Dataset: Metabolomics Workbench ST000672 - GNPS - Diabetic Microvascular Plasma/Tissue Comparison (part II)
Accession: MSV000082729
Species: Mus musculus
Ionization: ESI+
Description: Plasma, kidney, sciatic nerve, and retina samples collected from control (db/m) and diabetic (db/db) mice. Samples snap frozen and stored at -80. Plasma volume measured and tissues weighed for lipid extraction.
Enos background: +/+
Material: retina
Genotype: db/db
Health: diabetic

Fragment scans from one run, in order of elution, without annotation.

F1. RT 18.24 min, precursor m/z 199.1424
57.938; 82,
97.992; 54,
98.962; 187,
98.976; 770,
113.986; 62,
115.050; 56,
116.948; 126,
138.968; 104,
140.002; 269,
157.097; 246,
157.974; 666,
158.011; 253,
180.978; 248,
199.143; 1000

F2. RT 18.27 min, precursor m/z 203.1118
82.999; 1000,
101.009; 633,
101.976; 43,
111.005; 40,
119.019; 66,
123.082; 40,
143.020; 254,
143.055; 843,
161.066; 93,
161.094; 38,
175.124; 53,
185.100; 66,
186.112; 47,
203.113; 313

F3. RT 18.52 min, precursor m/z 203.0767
82.999; 1000,
84.002; 45,
101.009; 777,
101.949; 62,
102.091; 73,
119.020; 57,
125.027; 39,
143.019; 123,
143.055; 931,
161.065; 94,
161.092; 45,
161.971; 47,
186.109; 62,
203.074; 79

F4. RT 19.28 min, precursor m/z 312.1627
57.073; 60,
88.112; 152,
121.065; 85,
175.110; 52,
183.101; 471,
185.089; 59,
193.118; 55,
211.106; 94,
211.148; 63,
221.117; 297,
239.126; 123,
277.177; 75,
277.214; 96,
295.191; 1000
